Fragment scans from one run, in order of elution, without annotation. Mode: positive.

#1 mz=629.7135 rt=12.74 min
mass: 67.0149, 89.0583, 90.0612, 111.0709, 133.0855, 177.1127, 190.1213, 199.1239, 212.1258, 221.1401, 232.1308, 243.1478, 279.8178, 298.1668, 397.2183, 397.2517, 463.2718, 555.8459, 586.9052, 593.8829, 595.3588, 595.8641, 605.5049, 608.6760, 609.0317, 609.3580, 610.1815, 611.0928, 616.0346, 623.3655, 626.7303, 629.7106
intensity: 1, 9, 2, 3, 8, 2, 3, 3, 2, 2, 2, 2, 1, 1, 2, 2, 1, 3, 2, 3, 1, 2, 3, 2, 4, 3, 2, 2, 2, 2, 2, 100

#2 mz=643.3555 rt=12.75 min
mass: 89.0582, 117.0940, 232.1253, 243.1519, 268.1719, 271.1751, 367.8753, 397.2078, 427.7608, 449.7852, 548.9475, 599.4874, 600.3727, 611.5657, 623.3583, 623.6923, 624.0220, 624.0577, 629.6832, 634.7122, 636.1635, 636.3106, 636.6864, 637.0133, 637.7214, 638.0276, 638.3720, 641.7403, 643.3546
intensity: 2, 2, 2, 2, 2, 1, 1, 1, 2, 2, 2, 2, 1, 2, 1, 2, 2, 1, 1, 2, 1, 1, 1, 2, 1, 3, 2, 1, 100

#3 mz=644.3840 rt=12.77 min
mass: 73.0655, 89.0610, 100.9922, 133.0857, 159.1029, 177.1126, 199.1223, 221.1405, 230.1471, 232.1279, 254.1450, 265.1641, 317.7059, 477.9449, 581.3148, 582.6829, 610.2833, 611.1400, 612.0400, 623.6897, 624.0381, 631.3393, 638.0291, 638.3708, 638.6978, 639.0256, 642.3970, 644.3832
intensity: 2, 1, 1, 10, 1, 5, 2, 2, 1, 1, 2, 2, 1, 2, 1, 2, 2, 2, 1, 2, 1, 1, 4, 3, 1, 3, 2, 100

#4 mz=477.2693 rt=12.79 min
mass: 73.0632, 80.0539, 87.0456, 175.0924, 177.1120, 178.1176, 219.1119, 221.1401, 243.1489, 263.1385, 265.1642, 307.9350, 322.8611, 331.1911, 395.9004, 406.9829, 416.2162, 439.2304, 462.5288, 463.2658, 467.7812, 468.8250, 473.2781, 473.5140, 477.2726
intensity: 5, 3, 2, 3, 5, 6, 2, 3, 4, 3, 4, 3, 4, 4, 3, 3, 2, 2, 5, 3, 4, 5, 11, 3, 100

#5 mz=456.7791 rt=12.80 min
mass: 73.0636, 80.0546, 89.0607, 123.9638, 133.0866, 177.1130, 191.7848, 199.1273, 221.1344, 239.1445, 243.1476, 265.1628, 279.8380, 287.6817, 309.1903, 323.8654, 331.1948, 338.8755, 355.2347, 367.8986, 386.7380, 425.0678, 426.9272, 441.2761, 455.2711, 456.7795
intensity: 2, 3, 1, 4, 6, 1, 1, 3, 2, 3, 2, 4, 5, 1, 5, 4, 2, 2, 2, 2, 1, 2, 1, 3, 2, 100

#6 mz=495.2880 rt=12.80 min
mass: 73.0643, 89.0605, 124.0798, 133.0856, 155.1021, 177.1132, 178.1164, 199.1221, 221.1338, 243.1493, 257.8191, 265.1626, 270.1412, 272.8306, 287.1733, 295.8394, 301.8417, 309.1879, 346.2047, 348.2018, 369.7188, 457.7688, 484.7928, 490.2956, 495.2905
intensity: 1, 2, 2, 3, 2, 3, 1, 1, 4, 1, 1, 1, 1, 1, 1, 1, 1, 2, 1, 1, 1, 1, 1, 4, 100

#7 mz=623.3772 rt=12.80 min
mass: 80.0554, 89.0606, 133.0841, 175.0904, 221.1428, 243.1544, 279.8433, 309.1890, 331.2061, 344.7087, 353.8799, 375.2325, 397.2465, 419.2560, 441.2657, 441.7728, 484.4762, 485.3053, 507.8158, 529.3226, 530.3107, 547.3194, 579.3530, 591.3569, 595.3608, 595.8552, 621.4271, 623.3774
intensity: 1, 1, 2, 1, 1, 1, 1, 1, 1, 1, 1, 1, 1, 2, 1, 1, 2, 1, 1, 1, 1, 1, 1, 1, 1, 1, 2, 100

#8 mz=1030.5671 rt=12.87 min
mass: 100.0472, 625.7538, 641.3624, 852.4009, 860.5480, 950.7493, 962.0875, 999.3856, 1004.5321, 1007.5640, 1016.1605, 1022.3091, 1025.6628, 1028.5470, 1028.7893, 1030.5663
intensity: 1, 2, 1, 2, 1, 2, 1, 1, 2, 2, 1, 2, 1, 2, 2, 100

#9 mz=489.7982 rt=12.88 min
mass: 73.0270, 89.0576, 124.0798, 133.0834, 177.1120, 221.1363, 222.1408, 243.1496, 265.1644, 279.8395, 309.1906, 324.1946, 331.2020, 342.2065, 353.2160, 353.8795, 367.8904, 397.2389, 441.7824, 451.2712, 456.2762, 471.2804, 478.9645, 483.7556, 484.7918, 485.3175, 489.7989
intensity: 2, 3, 2, 3, 5, 3, 1, 7, 6, 2, 7, 3, 1, 1, 2, 1, 2, 2, 1, 1, 1, 2, 1, 1, 2, 1, 100

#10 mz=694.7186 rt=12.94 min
mass: 89.0579, 133.0858, 159.1024, 277.8142, 528.3123, 599.2874, 620.4545, 637.2545, 654.0731, 656.8461, 663.3544, 673.0428, 673.3604, 673.7786, 675.0591, 679.2814, 680.0345, 680.3831, 684.7276, 685.9479, 686.8920, 688.0712, 689.6703, 689.7430, 690.2939, 690.7793, 691.2284, 691.3823, 691.5807, 692.2014, 694.7161
intensity: 2, 4, 2, 2, 4, 4, 4, 2, 4, 4, 3, 5, 3, 4, 4, 4, 6, 4, 2, 2, 2, 3, 4, 4, 2, 4, 4, 4, 4, 4, 100

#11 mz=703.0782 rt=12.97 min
mass: 56.9664, 89.0584, 99.0426, 124.0798, 133.0798, 134.0871, 177.1060, 232.1215, 237.0597, 276.1446, 377.2028, 433.9336, 435.2160, 493.2524, 595.3528, 627.0764, 650.5955, 682.3752, 683.1920, 695.0415, 697.3874, 697.7479, 703.0796
intensity: 1, 2, 1, 2, 1, 2, 1, 1, 2, 1, 1, 1, 1, 1, 2, 1, 1, 1, 1, 1, 2, 3, 100

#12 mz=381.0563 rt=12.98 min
mass: 67.0127, 73.0246, 88.9520, 89.0595, 149.0232, 173.0640, 183.1588, 193.0670, 196.0820, 214.9178, 215.0266, 216.1111, 225.1513, 233.0659, 247.0224, 289.0424, 293.0277, 317.0081, 322.9695, 325.0550, 326.2694, 337.0152, 337.3083, 340.1607, 359.6833, 359.7594, 361.0065, 381.0532
intensity: 45, 83, 51, 44, 18, 40, 61, 42, 16, 12, 33, 37, 47, 52, 58, 69, 43, 22, 17, 45, 34, 53, 18, 90, 100, 10, 72, 82

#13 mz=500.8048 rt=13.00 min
mass: 80.0520, 89.0596, 133.0838, 168.1003, 177.1119, 191.7822, 199.1202, 221.1364, 243.1509, 265.1634, 295.1432, 322.2233, 353.7145, 367.9074, 375.7198, 444.2825, 464.9978, 474.7887, 478.4494, 489.7705, 500.8043
intensity: 2, 6, 10, 1, 8, 2, 1, 5, 3, 2, 3, 2, 1, 3, 2, 2, 2, 3, 4, 5, 100

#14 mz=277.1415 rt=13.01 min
mass: 84.9561, 109.1005, 165.0493, 187.0924, 199.0194, 203.0458, 203.0582, 212.9951, 226.9060, 227.9007, 244.9110, 245.8934, 258.9414, 277.1403
intensity: 2, 9, 4, 8, 6, 13, 12, 2, 9, 1, 4, 5, 1, 100

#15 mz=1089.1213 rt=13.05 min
mass: 1087.9750, 1088.2833, 1088.6178, 1088.8788, 1089.1210, 1089.2808
intensity: 2, 1, 69, 2, 100, 4

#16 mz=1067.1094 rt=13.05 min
mass: 542.1934, 892.4189, 1063.3505, 1067.1077
intensity: 1, 2, 1, 100

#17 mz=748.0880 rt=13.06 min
mass: 628.3627, 655.0983, 710.3882, 727.7387, 728.3196, 733.3936, 738.9468, 739.1461, 742.0837, 744.8145, 746.1337, 748.0873
intensity: 1, 1, 1, 1, 1, 2, 2, 1, 1, 2, 2, 100

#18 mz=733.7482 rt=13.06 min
mass: 698.7892, 730.9219, 731.9446, 733.7473
intensity: 2, 2, 2, 100

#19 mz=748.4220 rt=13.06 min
mass: 89.0588, 377.7226, 481.1202, 652.5941, 673.3153, 709.2499, 721.5641, 733.3945, 733.4885, 744.1819, 745.5787, 748.4221
intensity: 1, 1, 1, 1, 1, 2, 1, 1, 1, 1, 2, 100

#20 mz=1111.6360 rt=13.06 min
mass: 1007.9641, 1111.6344
intensity: 1, 100

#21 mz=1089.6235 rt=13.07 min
mass: 1017.2807, 1025.9846, 1042.0437, 1089.6224
intensity: 1, 1, 2, 100

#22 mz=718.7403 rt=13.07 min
mass: 133.0850, 375.1889, 463.2825, 473.8202, 617.3778, 647.0922, 688.0276, 706.3101, 708.1601, 716.6320, 718.7387
intensity: 1, 1, 1, 1, 1, 1, 1, 1, 2, 2, 100

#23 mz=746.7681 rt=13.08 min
mass: 133.0858, 150.0933, 639.2608, 639.3517, 643.6623, 699.3622, 722.3644, 726.4167, 726.7220, 738.3765, 740.7578, 741.0950, 741.9935, 742.7830, 743.8351, 744.3135, 744.9969, 746.7687
intensity: 3, 1, 2, 1, 2, 1, 1, 2, 1, 2, 1, 1, 2, 1, 3, 2, 3, 100

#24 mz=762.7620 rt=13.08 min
mass: 561.8353, 599.7377, 605.7206, 696.4255, 723.2549, 732.0820, 733.9349, 753.3871, 755.6530, 762.7615
intensity: 1, 1, 2, 2, 1, 2, 1, 1, 1, 100

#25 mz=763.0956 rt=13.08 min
mass: 587.1138, 643.7736, 695.8267, 700.9501, 742.0801, 748.0111, 758.5977, 759.9394, 763.0957
intensity: 1, 1, 1, 1, 1, 1, 2, 1, 100

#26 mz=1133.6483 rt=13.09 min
mass: 1111.6251, 1119.3005, 1125.9045, 1126.6139, 1128.1259, 1129.0214, 1132.1117, 1133.6482
intensity: 1, 1, 1, 2, 1, 2, 1, 100

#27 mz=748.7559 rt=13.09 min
mass: 105.0694, 210.1151, 687.9866, 697.1633, 702.2045, 741.8804, 742.9006, 744.4590, 746.0034, 746.0786, 748.7547
intensity: 1, 1, 2, 1, 1, 2, 1, 2, 2, 2, 100

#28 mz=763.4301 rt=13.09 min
mass: 369.2182, 604.1425, 628.1748, 665.3326, 701.8082, 748.0698, 755.0884, 756.9489, 759.0268, 759.6815, 760.6157, 761.1276, 761.4178, 761.6036, 763.4311
intensity: 2, 1, 2, 1, 2, 1, 2, 2, 2, 2, 3, 2, 2, 1, 100

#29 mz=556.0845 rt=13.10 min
mass: 89.0590, 117.0900, 133.0851, 155.0932, 177.1142, 188.0972, 198.1134, 243.1488, 265.0471, 279.8362, 309.1973, 323.8581, 324.1779, 364.2084, 382.8993, 397.2449, 408.2472, 455.9429, 463.2892, 470.9505, 485.9657, 489.5190, 499.9797, 544.6633, 550.5452, 553.3074, 556.0841
intensity: 1, 2, 4, 3, 4, 1, 2, 3, 1, 1, 2, 2, 1, 1, 2, 1, 3, 3, 1, 1, 3, 2, 1, 2, 3, 2, 100

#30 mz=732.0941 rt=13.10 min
mass: 82.0733, 83.0479, 165.0799, 434.3677, 517.5504, 625.9337, 704.0889, 706.2900, 726.0972, 729.2795, 730.2923, 730.3656, 732.0950
intensity: 2, 1, 2, 1, 3, 1, 1, 1, 1, 3, 3, 1, 100

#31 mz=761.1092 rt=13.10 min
mass: 89.0602, 90.0643, 133.0822, 134.0863, 210.1142, 276.1642, 543.9666, 611.8481, 611.9462, 691.4559, 696.9629, 729.6862, 745.0483, 750.7069, 752.0827, 754.3733, 755.7686, 757.2411, 757.9502, 758.8354, 761.1110
intensity: 2, 1, 2, 1, 1, 1, 1, 2, 1, 1, 1, 1, 1, 2, 2, 1, 1, 2, 1, 2, 100

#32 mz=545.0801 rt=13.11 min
mass: 73.0253, 73.0643, 89.0615, 91.0763, 124.0797, 131.0688, 133.0831, 168.1039, 177.1141, 221.1349, 243.1483, 265.1590, 287.1758, 323.8676, 331.1872, 351.1982, 426.9284, 441.9404, 443.1733, 452.5305, 463.7763, 485.2512, 487.8053, 512.5599, 513.3872, 513.7723, 527.8983, 537.7985, 545.0822
intensity: 2, 2, 3, 2, 3, 2, 1, 2, 2, 3, 6, 3, 2, 3, 1, 1, 1, 1, 1, 3, 1, 2, 2, 2, 1, 1, 1, 3, 100

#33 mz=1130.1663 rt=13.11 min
mass: 89.0609, 131.0674, 276.1573, 502.8217, 1024.0161, 1054.3254, 1099.7213, 1114.5824, 1130.1641
intensity: 1, 1, 1, 1, 1, 1, 1, 3, 100

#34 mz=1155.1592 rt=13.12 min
mass: 591.6503, 894.4641, 959.2534, 1114.0685, 1115.3588, 1146.4771, 1152.7659, 1153.3790, 1153.5731, 1155.1593
intensity: 1, 1, 1, 2, 2, 1, 2, 2, 1, 100

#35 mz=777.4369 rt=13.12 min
mass: 127.0741, 231.1231, 479.2132, 763.5363, 772.0266, 774.9683, 775.5044, 775.6021, 775.7068, 775.8962, 777.4381
intensity: 1, 1, 1, 1, 2, 2, 1, 3, 1, 4, 100

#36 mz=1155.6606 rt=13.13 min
mass: 547.3362, 1133.6421, 1141.6426, 1153.1471, 1154.0541, 1155.6611
intensity: 1, 1, 1, 2, 2, 100

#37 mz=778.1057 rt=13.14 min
mass: 161.1120, 391.0154, 432.3807, 594.6705, 599.7198, 654.5635, 696.4059, 743.5353, 763.4171, 769.6666, 772.3787, 774.3557, 776.0335, 776.1268, 778.1047
intensity: 1, 1, 1, 1, 2, 2, 1, 1, 2, 2, 1, 2, 3, 3, 100

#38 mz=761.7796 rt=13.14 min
mass: 52.9199, 67.0168, 89.0598, 133.0849, 161.1156, 175.0947, 177.0876, 222.1421, 265.1420, 275.3064, 318.8720, 386.2426, 435.6597, 595.0630, 602.3699, 681.7491, 708.6945, 745.5142, 750.1417, 754.5056, 756.4183, 758.9651, 759.8760, 760.0765, 761.7768
intensity: 1, 1, 1, 2, 1, 1, 1, 2, 3, 2, 2, 1, 2, 3, 2, 1, 1, 3, 2, 1, 2, 1, 2, 1, 100

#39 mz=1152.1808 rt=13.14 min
mass: 593.3246, 886.3702, 1123.1296, 1135.3680, 1141.1669, 1143.6754, 1150.5319, 1152.1785
intensity: 1, 1, 1, 1, 2, 1, 3, 100

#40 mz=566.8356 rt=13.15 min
mass: 89.0590, 199.1231, 220.1257, 221.1346, 254.1424, 286.1701, 294.8548, 324.2037, 331.1836, 374.2256, 375.2289, 375.9611, 376.2282, 383.2368, 397.2358, 427.2460, 441.7653, 442.2549, 455.9487, 470.9472, 485.3030, 507.2984, 529.3236, 537.1563, 550.8008, 558.3867, 562.0670, 564.7255, 566.8370
intensity: 3, 5, 2, 1, 2, 1, 3, 1, 2, 2, 2, 3, 1, 2, 2, 2, 2, 1, 2, 3, 2, 5, 1, 1, 2, 3, 1, 2, 100

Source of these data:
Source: Mus musculus
Mass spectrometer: 6545 Q-TOF LC/MS
Study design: Bronchoalveolar lavage fluid from mice with or without induced acute respiratory distress syndrome (ARDS) was profiled by untargeted metabolomics. ARDS mice were treated with engineered extracellular vesicles carrying IL10 or IL4, compared with LPS-only and sham groups and healthy controls.
Latitude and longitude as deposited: 40.00 N, 83.02 W
Treatment: sham (no EV treatment)
Extract: chloroform-methanol-water (1:3:1)
Health: ARDS model
Material: bronchoalveolar lavage fluid
Dataset: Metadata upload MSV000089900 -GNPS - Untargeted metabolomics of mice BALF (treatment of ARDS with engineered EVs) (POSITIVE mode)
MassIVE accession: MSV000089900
